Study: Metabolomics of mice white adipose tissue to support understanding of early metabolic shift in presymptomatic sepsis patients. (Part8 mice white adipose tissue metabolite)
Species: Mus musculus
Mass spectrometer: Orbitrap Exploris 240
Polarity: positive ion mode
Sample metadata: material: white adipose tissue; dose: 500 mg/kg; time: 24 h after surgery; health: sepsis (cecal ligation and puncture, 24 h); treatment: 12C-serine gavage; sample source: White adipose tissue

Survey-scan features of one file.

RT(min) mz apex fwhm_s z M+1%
8.90 193.143 8.5e4 11 - -
8.90 290.926 7.8e4 3 - -
8.91 309.119 3.2e5 3 - -
8.91 326.146 1.2e5 5 - -
8.91 295.226 7.5e4 3 - -
8.92 378.249 2.7e5 3 - -
8.92 251.128 2.3e5 3 - -
8.92 374.326 2.0e5 3 - -
8.92 445.276 1.8e5 3 - -
8.92 407.183 1.4e5 3 - -
8.93 682.290 5.8e5 12 - -
8.93 281.173 3.7e5 3 - -
8.93 143.070 2.9e5 4 - -
8.93 186.120 2.6e5 3 - -
8.93 213.185 1.4e5 12 - -
8.93 413.266 1.1e5 11 - -
8.93 217.068 1.0e5 11 - -
8.93 236.072 9.7e4 12 - -
8.93 537.535 9.5e4 18 - -
8.93 139.075 9.2e4 7 - -
8.93 491.309 8.4e4 7 - -
8.93 243.195 7.6e4 9 - -
8.93 97.101 6.4e4 5 - -
8.94 167.055 5.4e5 3 - -
8.94 371.101 4.6e5 3 - -
8.94 203.128 4.3e5 5 - -
8.94 298.082 3.6e5 3 - -
8.94 381.298 3.2e5 11 - -
8.94 299.079 2.4e5 3 - -
8.94 181.071 1.8e5 3 - -
8.94 149.045 1.6e5 3 - -
8.94 163.061 1.4e5 3 - -
8.96 299.062 2.8e5 3 - -
8.96 654.259 1.1e5 12 - -
8.96 213.160 8.6e4 10 - -
8.96 267.231 7.7e4 6 - -
8.96 70.073 7.0e4 5 - -
8.96 313.330 7.0e4 6 - -
8.96 172.170 6.7e4 8 - -
8.97 681.996 1.6e5 12 - -
8.97 225.148 1.0e5 12 - -
8.97 468.390 7.9e4 8 - -
8.97 113.096 6.7e4 8 - -
8.97 285.298 6.7e4 5 - -
8.97 357.147 6.7e4 4 - -
8.98 310.201 3.0e5 3 - -
8.98 330.210 1.7e5 5 - -
8.98 221.154 1.2e5 3 - -
8.98 256.227 1.2e5 3 - -
8.98 324.217 1.2e5 3 - -
8.98 335.165 9.9e4 4 - -
8.98 246.863 8.1e4 4 - -
8.98 323.916 7.7e4 7 - -
8.98 255.194 7.7e4 6 - -
8.98 249.206 7.6e4 7 - -
8.99 233.211 5.8e5 3 - -
8.99 181.049 4.7e5 4 - -
8.99 317.115 4.0e5 3 - -
8.99 359.290 3.5e5 4 - -
8.99 207.174 1.7e5 11 - -
8.99 372.893 1.3e5 12 - -
8.99 175.090 1.0e5 11 - -
8.99 230.183 7.5e4 9 - -
8.99 103.075 7.1e4 5 - -
9.00 332.331 2.8e5 4 - -
9.00 72.044 9.9e4 22 - -
9.00 699.265 8.4e4 9 - -
9.00 376.342 7.4e4 7 - -
9.01 217.143 3.2e5 5 - -
9.01 111.044 2.0e5 4 - -
9.01 193.122 7.0e4 5 - -
9.02 129.055 3.7e5 5 - -
9.02 277.237 3.0e5 4 - -
9.02 683.294 1.6e5 12 - -
9.02 258.279 1.2e5 4 - -
9.02 415.210 1.1e5 3 - -
9.02 85.101 8.3e4 6 - -
9.03 359.243 3.2e5 4 - -
9.03 394.280 1.2e5 3 - -
9.03 296.899 1.0e5 7 - -
9.03 288.290 7.8e4 5 - -
9.04 293.209 1.8e5 6 - -
9.04 226.217 1.0e5 3 - -
9.04 209.190 9.1e4 13 - -
9.04 654.332 8.6e4 5 - -
9.04 134.959 8.5e4 18 - -
9.04 424.363 7.9e4 11 - -
9.05 659.983 1.6e5 18 - -
9.05 711.506 1.2e5 12 - -
9.05 521.327 9.0e4 6 - -
9.05 564.359 8.8e4 11 - -
9.05 149.961 7.7e4 5 - -
9.05 472.780 7.4e4 5 - -
9.06 135.080 1.7e5 5 - -
9.06 399.179 1.6e5 3 - -
9.06 253.180 1.0e5 22 - -
9.06 565.354 9.6e4 14 - -
9.06 277.180 8.3e4 21 - -
9.06 403.233 7.5e4 8 - -
9.08 355.215 3.7e5 5 - -
9.08 183.174 2.6e5 5 - -
9.08 316.321 2.2e5 3 - -
9.08 316.284 2.0e5 3 - -
9.08 158.097 1.4e5 34 - -
9.08 356.248 1.4e5 4 - -
9.08 225.185 1.3e5 24 - -
9.08 97.065 1.3e5 13 - -
9.08 200.173 1.2e5 30 - -
9.08 121.101 8.9e4 18 - -
9.08 503.822 8.8e4 19 - -
9.09 397.237 5.6e5 6 1 22
9.09 406.297 4.0e5 5 - -
9.09 727.478 3.0e5 3 - -
9.09 131.070 1.9e5 7 - -
9.09 410.292 1.6e5 5 - -
9.09 394.316 1.5e5 3 - -
9.09 422.348 1.2e5 5 - -
9.09 393.297 1.1e5 4 - -
9.10 357.245 5.7e5 5 - -
9.10 375.255 3.5e5 5 - -
9.10 659.482 3.4e5 9 - -
9.10 415.247 3.0e5 5 - -
9.10 411.253 1.8e5 5 - -
9.10 396.240 1.5e5 5 - -
9.10 538.145 1.5e5 3 - -
9.10 92.811 1.3e5 3 - -
9.10 520.333 1.2e5 10 - -
9.10 332.860 1.2e5 14 - -
9.10 111.080 1.1e5 10 - -
9.10 239.200 1.1e5 9 - -
9.10 499.314 9.9e4 12 - -
9.10 89.085 9.2e4 28 - -
9.10 405.301 9.2e4 5 - -
9.10 243.195 7.5e4 5 - -
9.11 287.149 1.0e5 14 - -
9.11 187.096 8.2e4 5 - -
9.11 438.379 7.9e4 5 - -
9.12 299.062 1.2e5 3 - -
9.12 288.922 1.1e5 34 - -
9.13 297.082 3.1e5 3 - -
9.13 592.128 2.6e5 3 - -
9.13 746.670 1.7e5 7 - -
9.13 253.143 1.4e5 7 - -
9.13 99.044 1.1e5 22 - -
9.13 366.865 1.0e5 21 - -
9.13 183.138 8.4e4 22 - -
9.14 209.190 1.2e5 9 - -
9.14 313.310 6.5e4 4 - -
9.15 163.112 2.2e5 9 - -
9.15 437.297 1.9e5 3 - -
9.15 345.309 1.6e5 3 - -
9.15 344.303 1.3e5 3 - -
9.15 211.133 9.4e4 8 - -
9.15 244.191 7.8e4 5 - -
9.16 788.037 1.9e5 9 - -
9.16 219.174 1.5e5 14 - -
9.16 193.122 7.0e4 3 - -
9.19 660.487 1.4e5 14 - -
9.19 616.463 1.4e5 7 - -
9.19 165.091 1.1e5 26 - -
9.19 139.112 9.0e4 9 - -
9.19 144.066 8.6e4 6 - -
9.19 512.794 8.4e4 5 - -
9.19 287.149 7.9e4 4 - -
9.19 257.247 6.6e4 5 - -
9.20 467.205 3.1e5 4 - -
9.20 445.224 2.0e5 3 - -
9.20 458.181 1.9e5 3 - -
9.20 341.267 1.9e5 4 - -
9.20 746.561 1.5e5 4 - -
9.20 237.221 1.4e5 16 - -
9.20 264.253 1.4e5 5 - -
9.20 350.326 1.2e5 5 - -
9.20 151.112 8.8e4 9 - -
9.20 135.117 7.9e4 9 - -
9.20 376.298 7.6e4 6 - -
9.20 119.086 6.4e4 4 - -
9.21 427.267 4.9e5 9 1 24
9.21 326.378 4.0e5 4 - -
9.21 387.274 2.5e5 5 - -
9.21 484.384 2.5e5 9 1 29
9.21 528.411 1.8e5 7 - -
9.21 758.030 1.4e5 3 - -
9.21 572.437 1.3e5 7 - -
9.21 686.439 1.1e5 6 - -
9.21 482.405 7.3e4 4 - -
9.21 296.899 7.2e4 5 - -
9.22 255.232 3.7e5 13 - -
9.22 213.185 1.8e5 4 - -
9.22 195.174 1.1e5 3 - -
9.22 236.072 8.7e4 7 - -
9.22 198.185 8.6e4 11 - -
9.23 352.306 5.5e5 9 1 19
9.23 335.279 5.4e5 9 1 22
9.23 396.332 4.2e5 8 - -
9.23 146.974 1.3e5 23 - -
9.24 698.263 2.4e5 9 - -
9.24 709.284 1.3e5 6 - -
9.24 438.379 1.2e5 13 - -
9.24 313.236 9.8e4 10 - -
9.24 364.834 9.5e4 8 - -
9.25 437.374 2.4e5 3 - -
9.25 300.290 2.1e5 4 - -
9.25 637.970 1.8e5 23 - -
9.25 214.217 1.7e5 3 - -
9.25 295.226 1.1e5 9 - -
9.25 413.266 9.1e4 16 - -
9.26 123.117 2.4e5 23 - -
9.26 834.271 2.1e5 6 - -
9.26 321.149 1.8e5 3 - -
9.26 85.101 1.7e5 24 - -
9.26 226.217 1.7e5 3 - -
9.26 226.952 1.5e5 34 - -
9.26 97.101 1.5e5 32 - -
9.26 267.195 1.1e5 26 - -
9.26 835.626 1.1e5 6 - -
9.27 318.244 5.6e5 4 - -
9.27 574.449 5.0e5 3 - -
9.27 109.101 4.8e5 5 - -
9.27 301.218 4.3e5 4 - -
9.27 95.086 4.2e5 5 - -
9.27 323.200 3.7e5 4 - -
9.27 201.185 3.3e5 4 - -
9.27 415.210 3.1e5 6 - -
9.27 372.347 3.0e5 4 - -
9.27 332.261 2.7e5 3 - -
9.27 375.146 2.5e5 3 - -
9.27 709.233 1.7e5 8 - -
9.27 165.164 1.5e5 3 - -
9.27 397.128 1.2e5 3 - -
9.27 667.479 1.2e5 14 - -
9.27 67.054 1.0e5 4 - -
9.27 134.959 9.4e4 9 - -
9.27 70.073 8.9e4 14 - -
9.28 306.264 3.2e5 5 - -
9.28 315.234 2.4e5 3 - -
9.28 237.149 2.3e5 4 - -
9.28 181.086 2.1e5 3 - -
9.28 115.039 1.7e5 9 - -
9.28 788.095 1.7e5 5 - -
9.28 337.216 1.5e5 4 - -
9.28 327.078 1.2e5 12 - -
9.28 521.328 1.2e5 5 - -
9.28 239.237 9.3e4 6 - -
9.30 385.293 5.0e5 4 - -
9.30 503.205 4.4e5 4 - -
9.30 655.512 2.9e5 7 1 43
9.30 394.352 2.3e5 5 - -
9.30 221.117 1.2e5 30 - -
9.31 233.190 3.0e5 5 - -
9.31 637.468 2.5e5 25 - -
9.31 834.214 1.6e5 5 - -
9.31 645.466 1.5e5 14 - -
9.32 97.065 9.3e4 13 - -
9.33 257.247 1.3e5 4 - -
9.33 248.900 1.0e5 5 - -
9.33 376.298 8.1e4 3 - -
9.34 214.217 1.6e5 3 - -
9.34 281.912 9.2e4 13 - -
9.35 188.128 7.7e4 4 - -
9.36 429.319 5.8e5 4 1 25
9.36 366.865 1.1e5 5 - -
9.37 387.274 5.6e5 9 1 22
9.37 531.257 4.6e5 3 - -
9.37 407.337 2.2e5 3 - -
9.38 395.276 1.7e5 4 - -
9.38 187.133 9.2e4 5 - -
9.39 247.227 5.1e5 5 - -
9.39 355.285 2.0e5 7 - -
9.39 277.180 9.4e4 4 - -
9.40 253.216 2.0e5 8 - -
9.40 115.039 1.6e5 12 - -
9.40 535.335 1.2e5 4 - -
9.40 425.304 1.1e5 5 - -
9.40 387.214 9.4e4 6 - -
9.42 285.279 1.4e5 12 - -
9.42 481.222 1.1e5 9 - -
9.42 763.972 1.1e5 5 - -
9.42 399.327 1.0e5 7 - -
9.43 615.456 3.3e5 18 - -
9.43 413.251 1.6e5 4 - -
9.43 443.241 1.3e5 6 - -
9.43 190.077 1.1e5 9 - -
9.43 198.185 9.8e4 10 - -
9.43 296.899 9.7e4 10 - -
9.44 271.190 3.9e5 4 - -
9.44 401.342 3.0e5 11 - -
9.44 385.312 2.6e5 10 - -
9.44 473.345 2.6e5 4 - -
9.44 407.294 2.5e5 14 - -
9.44 288.217 2.3e5 4 - -
9.44 741.459 2.3e5 6 2 93
9.44 293.173 2.2e5 5 - -
9.44 747.593 2.2e5 7 - -
9.44 742.639 2.1e5 7 - -
9.44 623.452 1.7e5 13 2 69
9.44 373.259 1.6e5 3 - -
9.44 482.405 1.2e5 6 - -
9.44 82.179 9.9e4 7 - -
9.44 99.080 9.3e4 5 - -
9.44 207.174 9.2e4 9 - -
9.44 129.055 7.5e4 8 - -
9.44 253.180 7.5e4 9 - -
9.45 416.354 3.8e5 10 - -
9.45 719.445 2.7e5 8 2 94
9.45 237.185 1.1e5 14 - -
9.45 137.096 1.0e5 15 - -
9.45 654.332 9.7e4 9 - -
9.46 697.432 5.7e5 6 2 70
9.46 615.957 2.3e5 20 - -
9.46 459.240 1.7e5 10 - -
9.46 415.358 1.2e5 7 - -
9.46 765.603 1.2e5 6 - -
9.46 125.096 1.1e5 10 - -
9.47 344.226 3.8e5 9 - -
9.47 381.265 2.6e5 11 - -
9.47 364.227 2.5e5 5 - -
9.47 393.309 1.8e5 3 - -
9.47 349.181 1.3e5 6 - -
9.47 520.333 9.8e4 5 - -
9.47 149.961 9.6e4 24 - -
9.47 513.322 9.0e4 14 - -
9.48 381.272 1.6e5 6 - -
9.48 249.258 1.1e5 8 - -
9.48 294.920 9.8e4 7 - -
9.48 491.309 9.4e4 39 - -
9.48 350.947 9.1e4 5 - -
9.48 417.358 8.6e4 9 - -
9.49 421.309 1.7e5 12 - -
9.49 214.217 1.3e5 3 - -
9.49 313.329 1.0e5 7 - -
9.49 188.128 9.6e4 13 - -
9.49 200.128 8.8e4 16 - -
9.50 225.148 8.4e4 8 - -
9.51 601.440 2.1e5 12 2 51
9.51 704.515 1.5e5 3 - -
9.51 275.258 9.0e4 4 - -
9.51 600.698 8.6e4 4 - -
9.52 660.489 2.0e5 4 - -
9.54 280.225 1.7e5 6 - -
9.54 237.221 9.2e4 5 - -
9.55 616.462 2.8e5 5 - -
9.55 115.039 1.7e5 4 - -
9.55 355.285 1.4e5 3 - -
9.55 395.277 1.3e5 3 - -
9.55 143.070 1.2e5 6 - -
9.55 654.332 9.5e4 8 - -
9.55 144.066 8.6e4 7 - -
9.56 528.411 3.9e5 4 - -
9.56 269.209 3.2e5 4 - -
9.56 264.253 3.1e5 4 - -
9.56 572.436 2.8e5 4 - -
9.56 361.222 2.3e5 5 - -
9.56 434.276 1.4e5 6 - -
9.56 183.174 9.2e4 87 - -
9.56 548.452 7.8e4 9 - -
9.58 484.384 4.9e5 4 1 29
9.58 433.274 4.2e5 8 2 56
9.58 408.253 2.0e5 8 - -
9.58 379.305 1.5e5 3 - -
9.58 557.349 1.2e5 10 - -
9.58 313.236 1.1e5 4 - -
9.58 298.310 8.2e4 7 - -
9.59 600.468 5.4e5 5 1 38
9.59 297.242 1.5e5 35 - -
9.59 193.122 9.0e4 4 - -
9.60 624.236 7.8e4 5 - -
9.60 481.817 6.8e4 5 - -
9.60 225.185 6.6e4 7 - -
9.61 936.568 4.8e5 9 1 65
9.61 579.426 2.0e5 11 2 70
9.61 115.039 1.4e5 6 - -
9.61 235.206 1.1e5 5 - -
9.61 535.335 1.1e5 5 - -
9.61 293.209 1.1e5 3 - -
9.61 105.070 9.2e4 4 - -
9.61 99.044 8.1e4 11 - -
9.62 644.494 2.3e5 5 - -
9.62 250.178 2.2e5 21 - -
9.62 341.172 2.1e5 3 - -
9.62 298.274 1.7e5 5 - -
9.62 468.787 1.4e5 3 - -
9.62 280.263 1.3e5 7 - -
9.62 198.185 1.0e5 12 - -
9.62 206.089 9.7e4 9 - -
9.62 144.983 8.0e4 9 - -
9.62 190.988 7.2e4 5 - -
9.63 724.451 4.7e5 3 1 29
9.63 452.280 2.0e5 10 - -
9.63 372.892 1.0e5 9 - -
9.63 594.445 8.0e4 9 - -
9.63 249.206 7.9e4 9 - -
9.63 472.780 7.3e4 5 - -
9.64 320.243 1.8e5 5 - -
9.66 387.274 2.4e5 5 - -
9.66 768.477 2.2e5 6 - -
9.66 241.216 2.1e5 7 - -
9.66 298.347 1.3e5 4 - -
9.66 143.107 6.4e4 5 - -
9.67 593.944 1.9e5 16 - -
